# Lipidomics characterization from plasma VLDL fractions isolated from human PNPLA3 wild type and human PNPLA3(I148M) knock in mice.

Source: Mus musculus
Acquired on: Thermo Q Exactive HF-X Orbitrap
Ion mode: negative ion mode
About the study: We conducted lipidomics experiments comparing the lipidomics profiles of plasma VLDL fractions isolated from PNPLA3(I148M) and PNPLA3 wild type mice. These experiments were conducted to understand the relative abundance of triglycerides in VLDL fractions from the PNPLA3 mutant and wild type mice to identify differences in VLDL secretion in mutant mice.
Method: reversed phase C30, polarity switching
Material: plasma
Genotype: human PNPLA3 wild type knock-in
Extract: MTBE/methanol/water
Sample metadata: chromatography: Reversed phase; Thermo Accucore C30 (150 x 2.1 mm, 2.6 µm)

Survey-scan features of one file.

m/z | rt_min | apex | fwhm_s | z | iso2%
587.9069 | 3.09 | 9.3e4 | 12 | - | -
443.1515 | 3.09 | 9.1e4 | 14 | - | -
249.9638 | 3.09 | 7.6e4 | 16 | - | -
284.9430 | 3.09 | 7.3e4 | 27 | - | -
582.9096 | 3.11 | 1.7e5 | 24 | - | -
552.9427 | 3.11 | 1.6e5 | 15 | - | -
576.8824 | 3.11 | 1.1e5 | 14 | - | -
208.0725 | 3.11 | 1.1e5 | 10 | - | -
343.1242 | 3.11 | 1.0e5 | 10 | - | -
602.8547 | 3.11 | 1.0e5 | 29 | - | -
634.8809 | 3.11 | 9.7e4 | 26 | - | -
554.9394 | 3.11 | 9.1e4 | 28 | - | -
369.1033 | 3.11 | 8.4e4 | 17 | - | -
670.8393 | 3.11 | 8.3e4 | 17 | - | -
624.3480 | 3.11 | 7.5e4 | 7 | - | -
685.2551 | 3.11 | 7.4e4 | 8 | - | -
598.9222 | 3.11 | 7.2e4 | 27 | - | -
536.9296 | 3.12 | 2.2e5 | 22 | - | -
540.5724 | 3.12 | 1.0e5 | 11 | - | -
272.0507 | 3.12 | 9.4e4 | 35 | - | -
744.2940 | 3.12 | 9.4e4 | 6 | - | -
251.0918 | 3.12 | 7.8e4 | 31 | - | -
686.2592 | 3.12 | 7.5e4 | 3 | - | -
355.0878 | 3.12 | 7.5e4 | 23 | - | -
654.3125 | 3.12 | 7.1e4 | 5 | - | -
1035.6652 | 3.14 | 3.3e5 | 7 | 1 | -
289.1156 | 3.14 | 3.2e5 | 22 | - | -
608.8466 | 3.14 | 2.7e5 | 24 | - | -
676.3071 | 3.14 | 1.8e5 | 9 | 1 | -
540.5560 | 3.14 | 1.7e5 | 8 | - | -
610.8432 | 3.14 | 1.4e5 | 31 | - | -
372.1140 | 3.14 | 1.3e5 | 15 | - | -
540.0944 | 3.14 | 1.3e5 | 9 | - | -
530.3031 | 3.14 | 9.8e4 | 13 | - | -
638.8135 | 3.14 | 9.1e4 | 33 | - | -
396.8916 | 3.14 | 7.4e4 | 28 | - | -
371.1189 | 3.15 | 2.4e5 | 12 | - | -
654.8261 | 3.15 | 2.1e5 | 27 | - | -
538.9267 | 3.15 | 2.0e5 | 28 | - | -
540.1057 | 3.15 | 1.4e5 | 8 | 3 | -
